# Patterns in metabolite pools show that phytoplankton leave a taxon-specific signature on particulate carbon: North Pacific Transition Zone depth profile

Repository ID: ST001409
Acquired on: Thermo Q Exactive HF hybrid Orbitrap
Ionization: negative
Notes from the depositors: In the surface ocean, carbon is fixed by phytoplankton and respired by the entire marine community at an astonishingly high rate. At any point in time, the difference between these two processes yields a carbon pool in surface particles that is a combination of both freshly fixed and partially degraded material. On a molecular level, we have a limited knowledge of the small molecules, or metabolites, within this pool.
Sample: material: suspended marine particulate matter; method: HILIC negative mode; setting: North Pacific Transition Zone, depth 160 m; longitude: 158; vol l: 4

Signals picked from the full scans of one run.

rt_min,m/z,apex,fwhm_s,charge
6.04,60.967,5.0e5,6,-
6.10,60.983,1.1e6,5,-
6.13,60.967,1.3e6,6,-
6.13,83.024,8.1e5,4,-
6.16,61.115,8.2e5,5,-
6.16,60.870,7.7e5,11,-
6.17,114.935,2.5e6,31,-
6.17,61.001,9.1e5,5,-
6.22,60.983,9.7e5,4,-
6.27,115.075,5.0e5,240,-
6.31,94.980,2.9e6,40,-
6.39,60.983,1.0e6,4,-
6.43,60.983,1.3e6,5,-
6.45,61.001,9.2e5,9,-
6.48,106.040,1.8e6,4,-
6.48,60.870,6.4e5,11,-
6.49,60.967,1.2e6,11,-
6.49,89.023,4.7e5,25,-
6.54,103.039,1.3e6,4,-
6.58,61.017,1.2e6,8,-
6.60,60.967,1.3e6,6,-
6.63,60.983,1.1e6,19,-
6.64,60.870,8.6e5,5,-
6.67,114.935,2.1e6,5,-
6.69,106.040,2.7e6,5,-
6.69,83.024,9.4e5,4,-
6.69,107.035,6.1e5,5,-
6.69,109.040,4.9e5,4,-
6.77,61.017,1.0e6,5,-
6.78,60.967,1.3e6,6,-
6.80,94.980,2.4e6,12,-
6.81,60.870,7.3e5,5,-
6.84,60.008,3.2e6,108,1
6.84,61.017,6.0e5,8,-
6.87,103.039,1.4e6,25,-
6.92,60.008,3.1e6,15,-
6.93,106.040,3.1e6,4,-
6.93,107.035,8.4e5,4,-
6.93,132.056,6.2e5,4,-
6.99,94.980,2.3e6,10,-
6.99,60.983,1.2e6,17,-
6.99,61.002,7.1e5,8,-
7.02,106.040,3.5e6,4,-
7.02,107.035,8.7e5,5,-
7.02,91.029,6.0e5,4,-
7.02,61.018,5.3e5,34,-
7.02,132.056,4.9e5,5,-
7.02,145.051,4.7e5,19,-
7.05,130.086,4.6e5,18,-
7.08,60.870,7.1e5,10,-
7.10,60.983,1.1e6,15,-
7.13,103.039,1.3e6,77,-
7.17,60.967,1.6e6,8,-
7.17,83.024,1.3e6,6,-
7.17,109.040,7.1e5,6,-
7.19,60.008,2.8e6,5,1
7.19,61.017,1.4e6,10,-
7.27,60.008,2.6e6,5,1
7.27,60.870,6.2e5,9,-
7.28,60.983,1.0e6,11,-
7.33,106.040,2.8e6,4,-
7.33,107.035,7.6e5,7,-
7.33,109.040,6.9e5,4,-
7.36,114.935,2.2e6,43,-
7.46,94.980,2.4e6,21,-
7.47,106.040,2.5e6,4,-
7.47,83.024,1.1e6,4,-
7.47,107.035,7.2e5,5,-
7.47,61.002,5.6e5,5,-
7.49,60.983,1.1e6,15,-
7.50,178.072,7.1e5,15,-
7.54,114.935,2.1e6,5,-
7.57,94.980,2.6e6,10,-
7.57,60.869,7.0e5,5,-
7.60,124.990,1.6e6,17,-
7.60,126.997,8.1e5,37,-
7.61,60.008,3.7e6,35,1
7.61,60.870,8.6e5,9,-
7.64,128.034,7.2e5,10,-
7.67,94.980,2.5e6,19,-
7.67,109.040,6.0e5,18,-
7.69,114.935,1.9e6,9,-
7.69,61.001,1.2e6,106,-
7.72,60.992,7.2e8,578,1
7.72,107.035,7.3e5,11,-
7.75,60.967,1.2e6,15,-
7.76,60.983,1.1e6,12,-
7.78,62.996,8.1e6,576,-
7.79,106.040,2.3e6,11,-
7.79,83.024,1.1e6,6,-
7.91,61.995,1.1e7,576,-
7.95,61.115,9.6e5,46,-
7.95,60.870,8.9e5,25,-
7.98,170.996,6.4e5,52,-
7.99,60.983,1.2e6,19,-
8.01,94.980,2.2e6,14,-
8.10,106.040,2.9e6,6,-
8.10,107.035,8.9e5,6,-
8.10,83.024,7.9e5,12,-
8.10,145.051,4.8e5,8,-
8.17,61.001,9.8e5,4,-
8.20,114.935,1.8e6,33,-
8.25,60.967,1.4e6,5,-
8.32,268.072,4.9e5,54,-
8.35,60.983,1.0e6,7,-
8.37,61.017,1.3e6,14,-
8.38,140.918,8.9e5,4,-
8.40,107.035,7.8e5,9,-
8.40,132.056,4.9e5,26,-
8.41,60.983,9.3e5,13,-
8.41,150.041,5.9e5,12,-
8.43,74.993,3.0e6,62,-
8.43,60.870,6.4e5,7,-
8.47,74.993,2.9e6,4,-
8.49,258.783,7.7e5,8,-
8.53,182.825,7.3e5,9,-
8.53,180.842,4.6e5,44,-
8.56,106.040,2.9e6,4,-
8.56,107.035,1.0e6,5,-
8.56,60.983,1.0e6,6,-
8.56,132.056,5.5e5,5,-
8.59,303.682,3.6e6,39,-
8.61,301.684,2.9e6,39,-
8.64,305.680,2.2e6,39,-
8.71,266.735,1.6e6,34,-
8.71,60.983,9.3e5,8,-
8.73,260.741,1.2e6,34,-
8.74,264.737,4.0e6,34,-
8.76,106.040,3.9e6,4,-
8.76,83.024,1.3e6,6,-
8.76,109.040,8.3e5,6,-
8.76,115.075,4.5e5,54,-
8.76,91.029,4.5e5,19,-
8.77,74.993,3.6e6,13,-
8.77,60.870,5.1e5,6,-
8.80,60.983,1.1e6,7,-
8.82,262.739,3.8e6,34,1
8.82,222.765,2.8e6,35,-
8.82,116.934,6.2e5,53,-
8.83,142.916,1.5e7,36,-
8.83,74.993,3.6e6,5,-
8.85,106.040,4.0e6,3,-
8.85,107.035,1.1e6,9,-
8.85,132.056,6.7e5,10,-
8.85,145.051,6.2e5,9,-
8.88,224.763,2.4e6,34,-
8.88,226.761,6.4e5,32,-
8.90,80.916,1.3e8,30,-
8.90,78.918,1.1e8,30,-
8.90,140.918,1.4e7,36,1
8.90,220.767,1.3e6,34,-
8.90,60.870,5.7e5,7,-
8.93,106.040,2.9e6,4,-
8.93,83.024,1.1e6,5,-
8.93,109.040,9.3e5,5,-
8.93,107.035,6.9e5,5,-
8.97,60.870,6.9e5,11,-
8.99,265.738,5.2e5,33,-
9.08,296.687,7.0e6,4,-
9.08,392.820,2.6e6,9,-
9.08,298.685,2.5e6,5,-
9.08,169.849,2.2e6,53,-
9.08,390.822,1.9e6,9,-
9.08,171.847,6.7e5,21,-
9.08,394.818,6.3e5,10,-
9.08,90.970,5.2e5,100,-
9.09,167.851,1.3e6,54,-
9.09,61.115,7.4e5,42,-
9.11,60.967,1.6e6,10,-
9.11,60.983,1.0e6,8,-
9.12,102.988,6.8e5,56,-
9.15,299.686,8.8e5,52,-
9.15,182.824,7.7e5,10,-
9.17,61.017,1.2e6,13,-
9.23,60.008,2.3e6,43,-
9.24,75.993,6.7e5,70,-
9.26,337.907,1.1e6,13,-
9.30,114.935,1.2e6,31,-
9.32,106.040,2.2e6,5,-
9.32,60.870,6.8e5,9,-
9.33,346.872,8.5e5,8,-
9.33,348.870,6.4e5,11,-
9.33,125.899,5.9e5,13,-
9.33,61.017,4.5e5,16,-
9.35,123.901,1.5e6,14,-
9.36,132.983,1.3e6,41,-
9.38,74.993,4.9e6,45,-
9.38,257.734,6.1e5,9,-
9.38,259.732,5.2e5,8,-
9.42,76.990,7.8e5,62,-
9.45,213.784,5.3e5,12,-
9.48,60.982,6.3e5,5,-
9.50,169.833,1.2e6,21,-
9.51,167.836,9.9e5,22,-
9.51,171.831,7.4e5,22,-
9.53,92.959,1.2e6,9,-
9.54,134.894,5.2e5,44,-
9.56,106.040,3.4e6,4,-
9.56,107.035,8.7e5,4,-
9.56,132.056,7.6e5,4,-
